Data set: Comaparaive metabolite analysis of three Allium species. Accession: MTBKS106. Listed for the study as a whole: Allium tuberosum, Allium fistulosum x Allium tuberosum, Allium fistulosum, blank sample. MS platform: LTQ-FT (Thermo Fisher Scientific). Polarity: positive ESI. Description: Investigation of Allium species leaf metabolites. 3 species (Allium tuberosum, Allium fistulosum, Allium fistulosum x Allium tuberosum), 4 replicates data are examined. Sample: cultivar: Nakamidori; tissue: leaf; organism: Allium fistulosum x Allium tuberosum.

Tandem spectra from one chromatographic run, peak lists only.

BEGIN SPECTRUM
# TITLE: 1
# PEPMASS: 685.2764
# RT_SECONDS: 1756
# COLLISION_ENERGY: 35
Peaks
323.1484[4]
394.2076[17]
490.2354[6]
518.0630[100]
END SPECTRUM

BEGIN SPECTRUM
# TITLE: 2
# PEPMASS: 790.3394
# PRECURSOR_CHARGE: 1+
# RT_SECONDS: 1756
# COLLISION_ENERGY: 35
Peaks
592.2277[4]
605.8412[4]
607.2153[5]
634.4275[4]
635.2337[13]
636.2421[30]
637.1498[20]
667.0690[47]
668.2039[100]
669.2401[65]
695.1848[4]
696.3106[4]
714.3224[5]
739.3072[4]
740.3509[6]
753.2221[7]
754.1818[14]
757.2505[36]
758.2591[56]
771.3762[5]
772.2318[6]
773.5884[5]
END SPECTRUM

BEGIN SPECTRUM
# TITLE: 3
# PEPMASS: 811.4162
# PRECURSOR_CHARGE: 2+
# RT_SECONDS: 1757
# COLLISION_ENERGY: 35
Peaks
666.1727[22]
679.8236[43]
680.5068[48]
722.5291[17]
723.3713[7]
727.6027[5]
736.2875[86]
737.0049[100]
737.9577[7]
788.0686[26]
789.1120[6]
793.1144[10]
793.9295[6]
801.7656[9]
994.4856[7]
1065.5048[12]
1066.5046[6]
1164.5405[23]
1165.5221[18]
1166.5891[7]
1221.5234[8]
1222.6392[5]
END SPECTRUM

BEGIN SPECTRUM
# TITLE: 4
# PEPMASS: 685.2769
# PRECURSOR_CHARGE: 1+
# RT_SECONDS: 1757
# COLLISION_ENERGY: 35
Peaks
323.0964[4]
394.1116[15]
490.1959[6]
518.1402[100]
END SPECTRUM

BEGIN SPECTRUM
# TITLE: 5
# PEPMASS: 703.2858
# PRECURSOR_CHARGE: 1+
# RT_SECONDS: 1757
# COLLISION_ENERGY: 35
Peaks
201.0870[4]
205.1520[2]
233.1043[3]
265.2038[3]
293.1246[3]
307.0460[1]
325.1589[30]
342.1824[3]
344.2579[2]
368.1333[3]
492.2277[100]
517.6093[1]
518.2498[12]
656.8932[1]
685.1409[43]
END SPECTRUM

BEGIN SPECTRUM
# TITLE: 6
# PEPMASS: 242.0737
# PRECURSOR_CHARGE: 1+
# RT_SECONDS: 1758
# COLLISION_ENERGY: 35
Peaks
110.0370[26]
116.1155[23]
129.0983[11]
157.0847[13]
158.0243[32]
161.1976[18]
165.9990[19]
169.0855[16]
169.9713[15]
175.9997[34]
180.8807[19]
195.0899[46]
196.1065[57]
198.1717[49]
201.0511[48]
203.9435[60]
206.0418[43]
212.0778[32]
213.0765[38]
214.0970[100]
221.8125[17]
234.7395[12]
END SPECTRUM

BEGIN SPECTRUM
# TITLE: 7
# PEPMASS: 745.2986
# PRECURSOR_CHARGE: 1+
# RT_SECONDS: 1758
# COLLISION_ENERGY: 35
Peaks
231.1528[2]
263.1169[1]
274.1746[2]
286.1562[1]
323.0135[1]
351.2451[16]
383.2341[71]
424.1800[100]
550.0522[24]
578.1453[68]
727.0692[5]
END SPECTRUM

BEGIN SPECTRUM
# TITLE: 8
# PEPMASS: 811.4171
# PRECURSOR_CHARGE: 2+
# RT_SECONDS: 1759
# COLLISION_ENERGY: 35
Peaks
308.2411[3]
666.0886[12]
666.9777[3]
680.0688[45]
681.0350[9]
722.5704[14]
723.5718[4]
728.1482[3]
736.5788[100]
737.4715[22]
788.0726[20]
788.9055[4]
793.0795[6]
794.0818[4]
802.1295[5]
994.4667[4]
1065.4641[8]
1066.5112[4]
1164.5166[16]
1165.5414[10]
1221.5955[6]
1222.6580[3]
END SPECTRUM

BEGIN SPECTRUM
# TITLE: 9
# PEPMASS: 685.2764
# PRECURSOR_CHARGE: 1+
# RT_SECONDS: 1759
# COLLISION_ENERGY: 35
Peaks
323.2134[3]
394.1194[15]
490.2234[6]
518.0818[100]
END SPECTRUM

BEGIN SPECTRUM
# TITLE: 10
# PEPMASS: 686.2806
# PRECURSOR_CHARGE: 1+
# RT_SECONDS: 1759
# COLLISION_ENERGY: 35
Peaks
323.1183[3]
324.1822[3]
394.1154[14]
395.2239[14]
490.1584[3]
491.1605[7]
518.1629[66]
519.1263[100]
END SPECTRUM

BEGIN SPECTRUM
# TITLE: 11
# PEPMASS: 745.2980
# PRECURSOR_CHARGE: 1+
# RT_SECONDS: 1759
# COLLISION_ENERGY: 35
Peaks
231.2505[2]
274.1725[2]
351.0645[16]
357.1226[1]
383.1039[69]
424.1373[100]
549.9822[27]
578.1115[72]
727.2819[4]
END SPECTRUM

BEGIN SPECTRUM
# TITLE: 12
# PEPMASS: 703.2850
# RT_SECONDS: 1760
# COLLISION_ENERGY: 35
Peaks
201.0867[7]
233.1522[5]
265.2653[3]
293.1583[4]
297.2354[1]
307.1388[1]
325.1548[35]
342.0632[2]
343.7171[1]
351.1530[2]
368.2988[4]
394.1343[2]
430.3490[1]
492.1438[100]
518.0697[13]
561.2775[2]
658.4899[1]
684.0759[3]
685.2150[60]
END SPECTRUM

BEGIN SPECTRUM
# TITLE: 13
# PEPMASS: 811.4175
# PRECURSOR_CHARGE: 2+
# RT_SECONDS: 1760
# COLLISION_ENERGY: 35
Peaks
308.2215[3]
665.8253[7]
666.5145[6]
680.0817[41]
680.9863[8]
722.6722[14]
727.6277[4]
736.6094[100]
737.5621[14]
788.0766[15]
788.9250[3]
793.1696[8]
793.9850[3]
801.6375[6]
994.3913[3]
1065.4207[6]
1066.4532[4]
1164.5771[15]
1165.5361[10]
1166.5952[3]
1221.5820[7]
1222.5499[5]
END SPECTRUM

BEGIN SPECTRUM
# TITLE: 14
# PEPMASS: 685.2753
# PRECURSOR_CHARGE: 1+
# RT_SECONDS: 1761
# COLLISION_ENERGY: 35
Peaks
323.1923[4]
394.1486[16]
490.2225[6]
518.0811[100]
END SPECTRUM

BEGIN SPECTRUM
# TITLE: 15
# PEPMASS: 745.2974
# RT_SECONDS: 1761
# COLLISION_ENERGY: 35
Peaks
231.0901[2]
263.0640[1]
274.2788[1]
351.1191[17]
383.1390[66]
424.1884[100]
550.0273[21]
578.0420[68]
727.4067[3]
END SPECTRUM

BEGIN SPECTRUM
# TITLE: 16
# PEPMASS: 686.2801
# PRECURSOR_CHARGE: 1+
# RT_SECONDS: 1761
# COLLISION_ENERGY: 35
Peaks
323.2571[4]
324.2444[2]
394.1311[15]
395.2300[11]
490.2198[4]
491.1623[6]
518.1160[83]
519.0839[100]
519.7008[2]
END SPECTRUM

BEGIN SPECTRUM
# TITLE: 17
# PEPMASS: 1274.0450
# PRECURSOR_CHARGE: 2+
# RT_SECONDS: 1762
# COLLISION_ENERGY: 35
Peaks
1237.3629[71]
1276.4230[30]
1577.4926[100]
END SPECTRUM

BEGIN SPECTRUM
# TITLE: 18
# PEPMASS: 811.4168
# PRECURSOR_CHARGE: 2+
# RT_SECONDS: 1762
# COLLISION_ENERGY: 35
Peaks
665.8777[16]
666.5810[12]
679.7633[51]
680.4227[47]
681.0248[15]
722.6516[19]
723.5679[6]
727.6224[6]
736.3048[91]
737.0275[100]
788.0982[30]
789.0130[9]
793.5670[14]
801.4377[6]
994.4457[8]
1065.4780[13]
1066.5511[8]
1164.5264[29]
1165.5419[17]
1166.4863[8]
1221.5115[12]
1222.6619[9]
END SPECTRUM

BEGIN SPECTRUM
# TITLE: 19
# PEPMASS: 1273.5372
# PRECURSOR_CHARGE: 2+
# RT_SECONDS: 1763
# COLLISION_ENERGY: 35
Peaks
1112.7561[78]
1143.9198[24]
1223.3013[100]
1230.3718[60]
1244.7906[97]
1298.2273[19]
END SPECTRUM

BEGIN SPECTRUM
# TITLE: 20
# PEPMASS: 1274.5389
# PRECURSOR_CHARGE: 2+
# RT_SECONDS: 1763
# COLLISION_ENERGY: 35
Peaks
1112.6620[33]
1209.5181[46]
1238.2200[19]
1246.7853[100]
END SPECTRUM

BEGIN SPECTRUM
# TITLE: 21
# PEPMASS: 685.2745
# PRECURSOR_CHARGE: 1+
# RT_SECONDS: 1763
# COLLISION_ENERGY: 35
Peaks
323.1042[4]
394.1891[16]
490.2415[6]
518.1290[100]
END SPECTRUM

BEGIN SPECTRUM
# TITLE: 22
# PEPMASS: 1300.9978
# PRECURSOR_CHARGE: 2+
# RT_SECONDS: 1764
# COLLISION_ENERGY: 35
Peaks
493.0354[11]
1065.0286[15]
1081.3953[26]
1088.4878[40]
1130.3856[23]
1140.3469[26]
1178.3539[17]
1187.3417[4]
1203.8713[100]
1256.5103[13]
1262.9634[23]
1424.4956[18]
1455.2069[19]
1463.1978[13]
1887.6111[31]
END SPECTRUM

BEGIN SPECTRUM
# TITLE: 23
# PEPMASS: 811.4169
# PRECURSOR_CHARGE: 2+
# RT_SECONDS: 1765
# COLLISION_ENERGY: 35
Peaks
666.0881[11]
666.9575[3]
671.4199[3]
680.0822[50]
681.0211[11]
722.6273[17]
727.6490[3]
736.5968[100]
737.5202[20]
788.1545[19]
789.0820[3]
793.2548[6]
794.1474[4]
801.8128[6]
994.4238[3]
1065.4175[7]
1066.4503[5]
1164.5487[15]
1165.5848[10]
1166.5812[3]
1221.6313[7]
1222.6523[4]
END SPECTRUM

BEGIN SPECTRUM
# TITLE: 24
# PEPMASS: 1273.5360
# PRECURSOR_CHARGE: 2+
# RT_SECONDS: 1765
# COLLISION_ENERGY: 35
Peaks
1256.3773[68]
1787.7958[100]
END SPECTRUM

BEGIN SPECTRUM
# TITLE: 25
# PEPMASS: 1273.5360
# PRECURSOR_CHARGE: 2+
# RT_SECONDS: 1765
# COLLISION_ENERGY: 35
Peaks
810.3365[85]
912.8452[41]
1091.7379[100]
END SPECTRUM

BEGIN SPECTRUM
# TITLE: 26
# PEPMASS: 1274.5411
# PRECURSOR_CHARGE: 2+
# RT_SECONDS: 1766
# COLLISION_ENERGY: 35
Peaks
872.4337[100]
1242.5647[41]
END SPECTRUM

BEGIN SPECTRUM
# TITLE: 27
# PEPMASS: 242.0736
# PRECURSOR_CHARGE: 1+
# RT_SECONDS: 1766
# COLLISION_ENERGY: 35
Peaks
85.0935[10]
88.0429[7]
143.9843[13]
154.9103[10]
166.1357[9]
169.9965[12]
172.0499[11]
181.1819[9]
184.0049[18]
184.8268[11]
187.9764[12]
196.0679[51]
198.0276[12]
199.0192[36]
200.9004[95]
203.9956[41]
205.8671[61]
212.1616[20]
214.0671[28]
224.1823[100]
225.2489[33]
230.2917[11]
END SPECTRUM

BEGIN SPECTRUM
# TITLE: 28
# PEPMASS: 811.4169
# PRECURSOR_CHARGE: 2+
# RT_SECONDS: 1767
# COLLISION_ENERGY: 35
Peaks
666.0356[14]
666.9947[4]
680.0757[57]
680.9708[8]
722.6390[12]
723.5604[3]
727.7282[4]
736.5793[100]
737.5080[21]
787.8590[11]
788.5789[13]
793.1282[7]
794.0336[6]
801.6297[7]
994.4743[3]
1065.4496[9]
1066.5278[5]
1164.5491[18]
1165.5052[11]
1166.5084[3]
1221.5493[7]
1222.5708[4]
END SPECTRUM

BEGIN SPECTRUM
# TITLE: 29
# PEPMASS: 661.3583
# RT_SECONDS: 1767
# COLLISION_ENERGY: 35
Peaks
197.2463[3]
211.2287[3]
225.1716[2]
230.9590[2]
251.2876[3]
253.2161[100]
255.2797[5]
271.2794[10]
295.2680[2]
377.3742[2]
395.3233[3]
483.2628[3]
501.3431[4]
519.2719[33]
575.1414[2]
616.6559[4]
617.3123[25]
629.2216[2]
631.2304[2]
642.3932[2]
643.2399[7]
647.0363[2]
END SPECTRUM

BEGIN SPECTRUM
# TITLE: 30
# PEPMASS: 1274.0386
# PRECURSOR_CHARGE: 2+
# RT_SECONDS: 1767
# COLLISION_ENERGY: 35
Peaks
1273.3317[100]
END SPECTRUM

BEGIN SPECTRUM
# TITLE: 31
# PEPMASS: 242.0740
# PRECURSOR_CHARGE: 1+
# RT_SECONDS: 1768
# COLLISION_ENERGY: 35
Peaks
88.0681[10]
102.1423[14]
121.0274[6]
167.7988[7]
170.0226[30]
172.0111[21]
173.9925[11]
176.2185[7]
180.0568[6]
181.8170[13]
183.9546[12]
196.0005[11]
197.0764[7]
197.9754[26]
198.9512[7]
201.1332[9]
204.0349[7]
206.0270[32]
214.0537[24]
224.1134[100]
225.0573[10]
234.2170[7]
END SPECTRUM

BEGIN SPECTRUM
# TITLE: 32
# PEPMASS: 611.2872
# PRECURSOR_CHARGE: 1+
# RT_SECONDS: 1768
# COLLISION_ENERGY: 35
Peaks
195.0905[11]
196.0753[6]
236.1589[5]
237.2154[4]
365.2912[7]
366.1992[11]
368.2424[5]
369.2286[10]
383.2183[4]
397.2396[39]
398.2488[100]
399.2792[15]
415.1557[4]
436.2142[6]
437.1622[12]
448.1906[42]
449.1997[93]
450.1788[15]
578.2395[37]
579.2991[8]
592.2985[3]
593.2933[6]
END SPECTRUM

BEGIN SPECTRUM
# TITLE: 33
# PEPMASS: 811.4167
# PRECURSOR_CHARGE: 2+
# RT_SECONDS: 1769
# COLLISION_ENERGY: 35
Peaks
308.1849[2]
666.0256[13]
680.0474[48]
680.9122[12]
722.6469[12]
727.9904[4]
736.5778[100]
737.4525[18]
787.8696[10]
788.5522[8]
793.1420[9]
794.0442[3]
801.7131[7]
994.5131[3]
995.4138[2]
1065.4384[7]
1066.4875[3]
1164.5166[17]
1165.5881[10]
1166.5540[3]
1221.5674[6]
1222.5643[4]
END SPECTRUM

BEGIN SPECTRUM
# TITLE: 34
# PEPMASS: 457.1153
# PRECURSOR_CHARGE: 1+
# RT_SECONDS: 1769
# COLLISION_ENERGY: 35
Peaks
175.0229[17]
201.0110[4]
216.9984[15]
218.9901[6]
231.0433[12]
234.8296[2]
243.0075[20]
259.0284[4]
260.9992[78]
272.9138[3]
276.9203[10]
290.9501[8]
302.9130[8]
318.7557[4]
321.0159[100]
367.0670[16]
371.1559[9]
395.4331[3]
396.9377[34]
412.9574[81]
437.9059[2]
439.0142[4]
END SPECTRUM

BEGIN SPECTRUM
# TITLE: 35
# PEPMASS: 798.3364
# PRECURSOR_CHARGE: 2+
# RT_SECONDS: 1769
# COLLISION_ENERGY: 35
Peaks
474.0805[5]
492.2186[9]
613.1560[7]
624.7006[12]
636.1711[11]
640.1456[7]
640.9081[16]
645.0224[29]
646.1295[5]
685.3405[8]
701.2466[43]
708.2539[12]
717.1540[100]
743.1415[6]
753.1627[13]
766.5347[14]
771.2687[9]
773.2305[8]
779.5909[8]
782.1762[17]
942.3254[7]
951.0825[7]
END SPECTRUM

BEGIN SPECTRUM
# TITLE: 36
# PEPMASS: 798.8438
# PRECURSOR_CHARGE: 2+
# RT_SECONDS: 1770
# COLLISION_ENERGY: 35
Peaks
480.1794[5]
492.1461[13]
613.0809[6]
624.8257[17]
636.2295[4]
640.6897[21]
641.3171[6]
645.0718[30]
685.4083[13]
692.5074[4]
701.1624[36]
701.9523[5]
708.1891[3]
717.1808[100]
717.7993[22]
753.1357[10]
757.1937[5]
771.1830[7]
782.1436[11]
782.8551[4]
942.1579[4]
1268.1401[5]
END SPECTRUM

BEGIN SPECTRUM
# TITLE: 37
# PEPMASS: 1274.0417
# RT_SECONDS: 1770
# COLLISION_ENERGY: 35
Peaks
1009.7174[100]
1131.4055[27]
1183.6978[11]
1196.5012[10]
END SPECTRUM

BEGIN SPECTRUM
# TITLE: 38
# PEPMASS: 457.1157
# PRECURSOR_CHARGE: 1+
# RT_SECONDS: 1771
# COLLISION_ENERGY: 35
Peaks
175.0159[13]
200.9403[3]
216.9596[12]
218.9892[6]
230.9995[10]
234.9194[3]
243.0250[21]
246.9198[2]
259.0027[3]
260.8772[77]
273.0127[3]
276.9536[8]
290.2319[2]
290.8849[5]
302.9632[5]
318.9232[3]
320.8769[100]
366.9573[12]
371.0381[10]
396.9157[33]
412.9937[68]
438.9859[2]
END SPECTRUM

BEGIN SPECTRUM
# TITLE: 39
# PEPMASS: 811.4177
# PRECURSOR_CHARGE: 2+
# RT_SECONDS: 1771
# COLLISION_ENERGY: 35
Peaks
308.1879[3]
665.8425[8]
666.6080[7]
680.1003[52]
681.0351[6]
722.4223[9]
723.0685[8]
727.6640[5]
736.5941[100]
737.4905[21]
788.1569[19]
789.0607[5]
793.1011[8]
793.9330[3]
801.6763[7]
994.4637[5]
1065.4359[6]
1066.4088[4]
1164.5986[17]
1165.5854[9]
1221.6147[7]
1222.5974[5]
END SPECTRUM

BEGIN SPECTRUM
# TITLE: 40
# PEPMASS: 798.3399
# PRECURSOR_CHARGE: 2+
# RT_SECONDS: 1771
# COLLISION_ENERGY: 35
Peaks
492.0585[14]
608.7609[4]
613.1323[7]
624.7111[18]
640.7723[29]
645.1075[25]
653.4034[4]
663.5491[6]
685.2299[14]
701.1107[46]
708.3599[5]
717.1799[100]
720.5400[4]
753.2658[13]
757.2239[6]
761.0499[4]
769.2501[4]
771.3406[5]
773.2972[8]
782.1701[17]
782.9504[4]
1268.0695[4]
END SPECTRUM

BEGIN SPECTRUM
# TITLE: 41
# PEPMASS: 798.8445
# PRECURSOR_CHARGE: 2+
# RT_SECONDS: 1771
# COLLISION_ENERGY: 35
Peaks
480.1615[3]
492.1292[9]
613.1444[5]
624.8907[10]
636.3524[3]
640.6087[16]
641.2418[3]
645.0916[24]
685.1435[8]
701.3200[36]
708.3494[7]
717.2290[100]
753.1778[11]
757.2787[4]
766.2473[3]
771.1627[6]
773.2331[3]
782.2952[12]
942.0926[3]
951.2089[4]
1236.2302[3]
1268.2733[5]
END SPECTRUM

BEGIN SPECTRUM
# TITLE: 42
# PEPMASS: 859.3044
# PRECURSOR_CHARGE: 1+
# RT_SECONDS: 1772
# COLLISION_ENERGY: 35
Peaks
320.6738[30]
333.0730[27]
456.2481[60]
457.0391[82]
526.8936[34]
554.2549[20]
569.1238[25]
586.6436[42]
587.3761[42]
676.3635[25]
707.1103[63]
720.4301[24]
722.9007[100]
735.9813[39]
750.5188[61]
776.4491[27]
788.1592[42]
815.1473[22]
826.5630[25]
838.5169[21]
840.5140[37]
841.9488[44]
END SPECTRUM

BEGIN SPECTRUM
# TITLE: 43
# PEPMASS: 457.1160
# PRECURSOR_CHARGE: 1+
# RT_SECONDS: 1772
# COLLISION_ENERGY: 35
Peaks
175.0343[10]
200.9949[3]
216.9893[10]
218.9756[5]
230.9704[8]
234.9277[2]
243.0510[18]
259.0566[3]
260.9219[71]
273.0080[3]
277.0555[7]
290.2564[2]
290.9007[6]
302.8877[5]
318.9728[2]
320.8740[100]
366.8857[12]
371.0232[8]
396.9424[32]
412.2239[9]
413.1641[56]
438.9455[3]
END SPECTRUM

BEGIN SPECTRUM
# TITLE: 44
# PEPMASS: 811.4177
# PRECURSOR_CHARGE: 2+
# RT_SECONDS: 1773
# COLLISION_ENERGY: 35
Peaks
308.0846[2]
666.0624[11]
680.1199[52]
681.0735[7]
722.6957[12]
728.1006[4]
736.5844[100]
737.5126[21]
787.8364[9]
788.6142[12]
793.1327[5]
793.9283[6]
794.9023[3]
802.0219[6]
994.4509[4]
1065.4740[7]
1066.4746[5]
1164.5502[17]
1165.5348[11]
1166.6224[3]
1221.5388[6]
1222.5667[5]
END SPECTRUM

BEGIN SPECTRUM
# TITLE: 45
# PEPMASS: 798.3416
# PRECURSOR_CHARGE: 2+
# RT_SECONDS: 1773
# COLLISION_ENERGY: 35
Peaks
480.1038[3]
492.1245[11]
613.1797[5]
624.7457[14]
640.6641[20]
645.1667[26]
685.3245[6]
701.2286[31]
708.0613[6]
717.1816[100]
718.1361[3]
725.3494[3]
753.2671[8]
757.3185[3]
766.3868[5]
771.2080[7]
773.3266[5]
782.1223[16]
942.1456[4]
950.9916[3]
1267.9259[2]
1268.5363[2]
END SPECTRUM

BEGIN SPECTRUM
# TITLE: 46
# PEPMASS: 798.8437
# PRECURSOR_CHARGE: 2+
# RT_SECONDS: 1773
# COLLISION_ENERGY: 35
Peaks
480.2451[3]
492.1458[9]
613.0298[7]
624.8237[12]
640.0701[3]
640.8757[26]
645.0598[23]
685.2791[10]
692.3511[3]
701.3329[33]
708.1789[5]
717.1694[100]
717.8126[17]
753.2198[9]
757.2380[4]
766.2540[3]
771.1760[4]
773.1583[3]
782.3679[16]
942.3071[4]
951.0615[4]
1268.1387[4]
END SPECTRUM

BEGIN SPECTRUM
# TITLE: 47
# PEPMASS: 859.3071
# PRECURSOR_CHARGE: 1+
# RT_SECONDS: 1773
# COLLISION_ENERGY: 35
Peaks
438.9610[14]
456.4258[35]
457.1650[33]
526.8280[17]
592.7218[13]
628.2459[15]
633.2622[24]
660.3118[17]
683.1498[13]
705.8564[28]
707.0024[28]
708.3196[100]
713.0023[16]
723.3004[22]
777.1232[19]
787.0327[15]
791.2803[32]
812.7564[15]
815.3553[25]
827.0468[20]
841.1918[49]
842.8342[15]
END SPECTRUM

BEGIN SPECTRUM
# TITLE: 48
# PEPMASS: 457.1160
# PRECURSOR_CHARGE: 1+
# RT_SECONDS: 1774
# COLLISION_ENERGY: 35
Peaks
175.0234[12]
216.9576[13]
219.0117[5]
231.0214[12]
234.9494[2]
242.9754[18]
260.9270[81]
272.8577[3]
276.8587[8]
289.1111[4]
290.9099[6]
302.9168[6]
318.8583[2]
320.8109[100]
367.1432[12]
371.0424[10]
396.4169[3]
397.0194[29]
412.3326[10]
413.0647[71]
424.0647[2]
439.0605[5]
END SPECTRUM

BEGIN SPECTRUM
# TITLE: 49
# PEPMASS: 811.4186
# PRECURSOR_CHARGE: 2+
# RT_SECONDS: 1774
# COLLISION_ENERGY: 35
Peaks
308.1440[3]
665.9573[10]
666.7790[3]
680.1052[53]
681.1425[9]
722.3478[9]
722.9555[7]
727.6371[5]
736.5884[100]
737.5786[15]
788.0883[16]
789.0738[6]
793.1489[7]
794.1899[4]
801.6959[7]
994.3766[4]
1065.5325[6]
1066.4916[4]
1164.5094[16]
1165.6205[10]
1221.6239[7]
1222.6334[4]
END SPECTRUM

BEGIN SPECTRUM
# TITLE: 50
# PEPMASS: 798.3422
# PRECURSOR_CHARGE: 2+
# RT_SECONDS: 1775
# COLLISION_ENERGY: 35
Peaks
492.1893[5]
624.2219[4]
624.8356[12]
640.6389[26]
645.0450[16]
655.5793[2]
685.2064[7]
692.2518[2]
701.1130[31]
703.3278[2]
708.2028[10]
717.1656[100]
720.6755[3]
743.2755[2]
753.2498[7]
766.2311[5]
771.0674[5]
773.3718[3]
782.2360[18]
942.0906[2]
951.2910[2]
1268.2924[6]
END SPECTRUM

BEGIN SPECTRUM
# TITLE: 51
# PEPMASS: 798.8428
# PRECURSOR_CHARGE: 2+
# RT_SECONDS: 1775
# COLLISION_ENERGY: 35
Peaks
492.1833[5]
608.9908[2]
624.6757[9]
640.0018[3]
640.8691[22]
645.1086[15]
655.8659[4]
685.4170[7]
692.4489[2]
701.1508[29]
701.8889[5]
708.2285[7]
717.3391[100]
720.8971[2]
753.1000[6]
757.2104[2]
766.2521[2]
771.2217[3]
773.4202[2]
782.2628[11]
951.1948[2]
1268.1274[2]
END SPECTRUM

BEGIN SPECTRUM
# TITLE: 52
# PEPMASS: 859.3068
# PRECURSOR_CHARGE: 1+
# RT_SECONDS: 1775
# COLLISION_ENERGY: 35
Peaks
339.0758[14]
363.1061[17]
420.0478[12]
586.9735[47]
592.9581[17]
630.7607[18]
643.9725[16]
658.2324[14]
677.4127[13]
682.2587[12]
686.3514[20]
706.1971[15]
707.2053[51]
708.0059[100]
709.2601[19]
753.0661[46]
758.7852[24]
788.7397[13]
790.0771[14]
812.0269[20]
836.1293[42]
841.3141[25]
END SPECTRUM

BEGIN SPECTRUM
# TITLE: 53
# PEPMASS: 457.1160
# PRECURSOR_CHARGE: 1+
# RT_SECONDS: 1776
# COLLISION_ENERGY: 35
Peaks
175.0520[14]
187.0608[3]
200.9902[3]
217.0365[9]
219.0336[4]
231.0146[10]
243.0563[19]
259.0762[3]
260.8739[76]
276.9278[7]
289.1160[4]
302.8206[5]
318.8729[3]
320.8615[100]
366.9724[13]
371.1044[11]
396.9695[30]
412.3165[6]
413.1357[56]
425.1636[2]
438.6734[2]
439.3670[2]
END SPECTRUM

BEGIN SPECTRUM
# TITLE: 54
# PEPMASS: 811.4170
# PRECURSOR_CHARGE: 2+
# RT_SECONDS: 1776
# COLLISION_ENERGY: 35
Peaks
666.1174[18]
679.8399[46]
680.5789[45]
681.4416[4]
722.4413[17]
723.0726[13]
727.7142[7]
736.3705[100]
737.2399[89]
788.1772[32]
789.0547[6]
793.2199[11]
793.9069[8]
801.7343[9]
994.5293[6]
1065.4922[11]
1066.5530[8]
1164.5098[24]
1165.5071[19]
1166.5829[5]
1221.5326[11]
1222.5781[9]
END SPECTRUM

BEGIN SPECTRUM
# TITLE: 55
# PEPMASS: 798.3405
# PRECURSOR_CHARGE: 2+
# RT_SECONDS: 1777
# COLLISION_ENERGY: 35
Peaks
492.1518[3]
613.1454[2]
624.7877[12]
639.7642[3]
640.7180[25]
645.2691[11]
655.6967[5]
685.2598[7]
701.1752[28]
704.7669[3]
708.2532[7]
717.1890[100]
718.2079[2]
720.7237[3]
736.5865[3]
753.1569[6]
766.1760[6]
771.2705[3]
773.2383[3]
782.2119[15]
1236.2921[3]
1268.3191[5]
END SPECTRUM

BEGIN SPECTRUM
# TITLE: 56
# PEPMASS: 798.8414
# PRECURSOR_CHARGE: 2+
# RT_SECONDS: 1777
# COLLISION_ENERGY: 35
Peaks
492.2294[5]
624.6729[9]
625.2993[2]
639.7930[3]
640.8707[26]
645.0876[13]
655.5720[3]
656.2643[2]
685.1905[6]
701.4754[32]
703.1788[2]
708.1568[6]
717.2951[100]
720.6840[2]
753.2103[5]
757.1064[3]
766.9095[3]
771.1796[3]
773.2720[2]
782.3765[15]
951.1646[2]
1268.2655[2]
END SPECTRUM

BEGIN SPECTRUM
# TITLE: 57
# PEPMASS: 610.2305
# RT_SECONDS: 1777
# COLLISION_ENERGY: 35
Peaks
195.1165[19]
224.1579[4]
236.1751[8]
365.2725[13]
366.2508[3]
368.1413[11]
369.2662[3]
383.1879[14]
397.2420[100]
398.2994[27]
404.2689[2]
413.3099[2]
415.1989[19]
434.2268[4]
436.2172[14]
437.3232[3]
448.2144[99]
449.1856[20]
550.0600[7]
577.2955[25]
578.3143[10]
592.3362[3]
END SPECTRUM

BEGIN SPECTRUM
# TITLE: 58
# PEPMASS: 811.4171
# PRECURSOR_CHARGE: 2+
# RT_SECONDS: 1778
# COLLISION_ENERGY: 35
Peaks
666.0623[11]
680.0699[46]
681.0268[9]
722.7070[13]
723.5916[3]
727.5817[3]
728.3840[3]
736.6183[100]
737.5602[14]
788.1041[17]
788.9616[4]
793.1612[5]
794.0855[3]
801.6700[6]
994.4301[5]
1065.5288[6]
1066.5797[4]
1164.5708[14]
1165.6290[10]
1166.6963[3]
1221.5674[6]
1222.5342[4]
END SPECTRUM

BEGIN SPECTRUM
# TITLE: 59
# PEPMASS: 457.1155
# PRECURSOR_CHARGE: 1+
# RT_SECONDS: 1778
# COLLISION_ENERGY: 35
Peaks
174.9954[14]
200.8882[3]
216.9229[10]
218.9722[4]
230.9843[9]
242.9021[17]
259.0299[3]
260.8772[80]
276.9381[9]
289.1647[6]
290.1698[3]
290.9089[7]
302.8572[5]
319.0450[3]
320.8795[100]
366.9008[12]
371.0675[6]
396.8775[31]
413.0402[66]
424.3203[4]
438.3139[3]
439.1892[3]
END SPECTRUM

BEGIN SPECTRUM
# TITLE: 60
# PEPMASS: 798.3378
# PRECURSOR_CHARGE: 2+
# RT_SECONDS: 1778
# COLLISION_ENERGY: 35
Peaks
492.1486[4]
613.3112[2]
624.7392[16]
639.7298[3]
640.7991[33]
645.1018[12]
655.9194[6]
685.2770[8]
692.3625[4]
701.3607[47]
703.2812[2]
708.2061[6]
717.1847[100]
717.7928[24]
753.2485[3]
766.2972[6]
766.9549[2]
771.2760[3]
773.4340[3]
782.4638[21]
942.1193[2]
1268.2865[5]
END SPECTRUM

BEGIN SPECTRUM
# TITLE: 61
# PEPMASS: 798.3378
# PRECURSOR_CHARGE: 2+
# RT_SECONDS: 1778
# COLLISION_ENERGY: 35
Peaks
613.2735[3]
624.7797[13]
639.7741[4]
640.6583[27]
645.2351[8]
655.7335[5]
685.1750[10]
692.2666[3]
701.1871[30]
704.6437[3]
708.3171[4]
717.1540[100]
717.9747[3]
720.7104[6]
736.6390[2]
753.3033[4]
757.2620[3]
766.2863[6]
773.1811[3]
782.2822[16]
1236.0746[3]
1268.2098[5]
END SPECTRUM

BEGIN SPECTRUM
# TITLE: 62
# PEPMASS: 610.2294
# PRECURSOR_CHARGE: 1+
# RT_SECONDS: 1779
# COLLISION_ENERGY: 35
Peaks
195.1379[14]
224.2165[4]
236.1608[6]
336.2583[2]
337.2380[2]
365.2559[12]
366.2530[5]
368.1630[12]
369.2275[3]
383.1696[10]
397.2311[94]
398.2458[23]
413.2317[3]
415.1091[16]
434.1906[3]
436.1128[15]
437.2784[3]
448.2115[100]
449.2932[21]
550.1967[3]
577.2277[22]
578.2928[7]
END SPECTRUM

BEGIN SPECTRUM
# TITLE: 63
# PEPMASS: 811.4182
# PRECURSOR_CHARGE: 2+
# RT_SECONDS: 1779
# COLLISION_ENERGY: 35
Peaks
308.1752[3]
665.7759[7]
666.5472[8]
680.0990[49]
681.0529[8]
722.3862[7]
723.1071[9]
727.7608[4]
736.5878[100]
737.4684[21]
788.1263[17]
793.1757[9]
794.1323[3]
801.7872[6]
994.4133[4]
1065.4651[6]
1066.4868[4]
1164.5349[15]
1165.5164[8]
1166.5759[4]
1221.5569[6]
1222.6212[4]
END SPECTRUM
